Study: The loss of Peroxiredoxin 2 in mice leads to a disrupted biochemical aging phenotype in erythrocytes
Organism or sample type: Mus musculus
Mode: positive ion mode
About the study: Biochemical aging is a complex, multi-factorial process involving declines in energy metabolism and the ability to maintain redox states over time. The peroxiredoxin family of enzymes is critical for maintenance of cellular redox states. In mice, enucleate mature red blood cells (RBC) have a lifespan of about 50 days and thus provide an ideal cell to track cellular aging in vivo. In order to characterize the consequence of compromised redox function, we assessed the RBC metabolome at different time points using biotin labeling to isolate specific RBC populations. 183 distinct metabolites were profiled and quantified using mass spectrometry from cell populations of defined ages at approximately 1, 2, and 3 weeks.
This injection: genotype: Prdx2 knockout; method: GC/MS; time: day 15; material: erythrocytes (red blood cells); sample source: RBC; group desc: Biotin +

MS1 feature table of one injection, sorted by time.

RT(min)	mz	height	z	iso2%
15.00	72.4	2.4e5	-	-
15.00	131.1	9.4e4	-	-
15.00	71.2	7.7e4	-	-
15.00	81.1	8.4e4	-	-
15.00	279.9	7.0e4	-	-
15.01	284.2	5.9e4	-	-
15.01	204.6	1.1e5	-	-
15.01	223.1	8.7e4	-	-
15.01	97.2	7.4e4	-	-
15.01	179.0	7.0e4	-	-
15.02	279.2	6.9e4	-	-
15.02	415.1	8.6e4	-	-
15.03	205.6	1.6e5	-	-
15.03	431.3	7.2e4	-	-
15.03	102.7	6.4e4	-	-
15.04	95.2	9.3e4	-	-
15.04	210.0	6.8e4	-	-
15.04	132.4	8.9e4	-	-
15.04	85.1	6.8e4	-	-
15.04	239.1	6.1e4	-	-
15.04	197.1	5.7e4	-	-
15.04	265.1	1.2e5	-	-
15.04	129.0	7.8e4	-	-
15.04	329.0	7.0e4	-	-
15.05	97.2	6.8e4	-	-
15.05	146.6	2.1e5	-	-
15.06	284.2	7.0e4	-	-
15.06	211.2	5.9e4	-	-
15.06	428.9	1.1e5	-	-
15.06	430.2	7.6e4	-	-
15.06	96.8	7.3e4	-	-
15.06	329.0	6.4e4	-	-
15.06	163.1	8.3e4	-	-
15.06	354.6	6.9e4	-	-
15.07	67.3	7.8e4	-	-
15.07	343.1	1.3e5	-	-
15.07	117.1	8.4e4	-	-
15.07	401.1	8.4e4	-	-
15.07	222.2	7.9e4	-	-
15.07	415.3	6.4e4	-	-
15.07	399.2	6.4e4	-	-
15.08	55.2	8.0e4	-	-
15.08	340.5	1.6e5	-	-
15.08	78.4	5.7e4	-	-
15.09	131.0	8.2e4	-	-
15.09	339.0	6.6e4	-	-
15.09	95.4	1.4e5	-	-
15.09	149.2	1.2e5	-	-
15.09	219.0	7.7e4	-	-
15.09	194.0	6.3e4	-	-
15.09	279.3	5.8e4	-	-
15.09	204.9	1.0e5	-	-
15.09	197.1	7.0e4	-	-
15.10	280.4	1.3e5	-	-
15.10	194.4	7.0e4	-	-
15.11	429.1	1.8e5	-	-
15.11	148.9	7.9e4	-	-
15.11	250.1	6.3e4	-	-
15.11	145.9	6.2e4	-	-
15.11	130.6	6.0e4	-	-
15.11	119.2	8.5e4	-	-
15.11	431.1	6.3e4	-	-
15.11	55.2	7.5e4	-	-
15.11	340.1	6.8e4	-	-
15.12	356.1	7.7e4	-	-
15.12	278.8	6.0e4	-	-
15.13	355.1	1.6e5	-	-
15.13	268.1	6.2e4	-	-
15.14	133.4	1.3e5	-	-
15.14	326.1	8.9e4	-	-
15.14	78.1	6.7e4	-	-
15.14	253.0	6.3e4	-	-
15.14	266.1	8.5e4	-	-
15.14	129.1	6.1e4	-	-
15.15	132.7	1.7e5	-	-
15.16	163.2	7.6e4	-	-
15.16	72.2	1.5e5	-	-
15.16	279.2	7.0e4	-	-
15.17	115.2	7.6e4	-	-
15.17	280.2	1.4e5	-	-
15.17	210.1	9.2e4	-	-
15.18	145.3	8.9e4	-	-
15.18	279.7	8.0e4	-	-
15.18	130.7	6.6e4	-	-
15.18	268.1	6.8e4	-	-
15.19	326.0	1.2e5	-	-
15.19	133.5	8.5e4	-	-
15.19	267.1	1.7e5	-	-
15.19	204.7	1.2e5	-	-
15.19	489.2	6.6e4	-	-
15.19	80.8	6.5e4	-	-
15.20	295.3	6.6e4	-	-
15.20	87.3	5.9e4	-	-
15.20	96.0	2.2e5	-	-
15.21	327.0	1.6e5	-	-
15.21	251.1	8.1e4	-	-
15.21	249.0	9.6e4	-	-
15.21	71.8	9.3e4	-	-
15.21	134.1	8.8e4	-	-
15.21	253.0	6.5e4	-	-
15.22	97.7	6.0e4	-	-
15.23	328.0	1.0e5	1	-
15.23	131.2	7.0e4	-	-
15.23	81.1	5.8e4	-	-
15.23	204.2	1.1e5	-	-
15.23	97.2	9.3e4	-	-
15.23	132.2	8.2e4	-	-
15.23	313.2	7.4e4	-	-
15.24	205.2	1.4e5	-	-
15.24	280.2	1.3e5	-	-
15.24	149.1	1.0e5	-	-
15.24	222.1	6.9e4	-	-
15.25	190.4	1.1e5	-	-
15.25	95.2	8.6e4	-	-
15.25	93.1	6.3e4	-	-
15.25	205.7	1.4e5	-	-
15.25	146.3	1.1e5	-	-
15.26	210.0	7.8e4	-	-
15.26	251.0	6.8e4	-	-
15.26	355.2	1.5e5	-	-
15.26	189.1	6.0e4	-	-
15.26	117.0	7.4e4	-	-
15.27	77.2	8.2e4	-	-
15.27	103.0	6.9e4	-	-
15.27	269.1	6.9e4	-	-
15.27	325.3	1.1e5	-	-
15.27	133.9	6.0e4	-	-
15.28	204.9	1.3e5	-	-
15.28	326.1	9.2e4	-	-
15.28	177.5	7.4e4	-	-
15.28	324.9	1.8e5	-	-
15.28	295.1	5.9e4	-	-
15.29	324.5	6.2e4	-	-
15.29	117.3	5.9e4	-	-
15.29	220.2	5.9e4	-	-
15.30	177.1	1.0e5	-	-
15.30	71.2	9.1e4	-	-
15.30	118.6	7.4e4	-	-
15.30	430.8	5.8e4	-	-
15.30	430.2	6.9e4	-	-
15.30	339.2	6.3e4	-	-
15.30	194.1	5.9e4	-	-
15.31	204.0	8.1e4	-	-
15.31	399.1	7.0e4	-	-
15.31	429.3	1.3e5	-	-
15.31	279.7	9.4e4	-	-
15.31	59.2	6.4e4	-	-
15.32	204.8	1.2e5	-	-
15.32	503.3	6.5e4	-	-
15.32	80.7	5.8e4	-	-
15.32	280.5	2.3e5	-	-
15.33	267.2	2.1e5	-	-
15.33	221.2	1.7e5	-	-
15.33	82.2	6.2e4	-	-
15.33	356.0	5.7e4	-	-
15.33	324.3	8.3e4	-	-
15.33	401.1	6.0e4	-	-
15.33	265.1	1.5e5	-	-
15.33	117.1	9.2e4	-	-
15.33	431.3	7.3e4	1	-
15.34	95.7	1.4e5	-	-
15.34	132.8	1.7e5	-	-
15.34	339.8	9.7e4	-	-
15.35	160.9	6.5e4	-	-
15.35	343.3	1.1e5	-	-
15.35	415.1	1.0e5	-	-
15.35	297.1	5.7e4	-	-
15.36	205.3	1.4e5	-	-
15.36	96.9	8.5e4	-	-
15.36	189.2	8.4e4	-	-
15.36	103.1	8.1e4	-	-
15.36	295.0	8.1e4	-	-
15.36	223.2	7.0e4	-	-
15.36	203.0	5.8e4	-	-
15.36	220.7	9.4e4	-	-
15.37	206.1	2.4e5	-	-
15.37	328.0	6.4e4	-	-
15.38	132.2	7.3e4	-	-
15.38	205.0	9.5e4	-	-
15.38	251.1	6.5e4	-	-
15.39	429.1	2.0e5	-	-
15.39	190.2	6.3e4	-	-
15.40	119.1	8.4e4	-	-
15.40	203.1	7.4e4	-	-
15.40	253.2	6.8e4	-	-
15.40	134.1	6.5e4	-	-
15.40	205.5	1.7e5	-	-
15.40	416.1	8.3e4	-	-
15.40	356.1	6.1e4	-	-
15.41	430.1	1.0e5	-	-
15.41	220.3	6.5e4	-	-
15.41	146.2	1.2e5	-	-
15.41	129.2	7.3e4	-	-
15.41	284.2	6.9e4	-	-
15.43	354.6	7.4e4	-	-
15.43	416.9	6.0e4	-	-
15.43	70.1	5.9e4	-	-
15.43	177.1	7.2e4	-	-
15.43	223.1	8.8e4	-	-
15.44	265.2	8.6e4	-	-
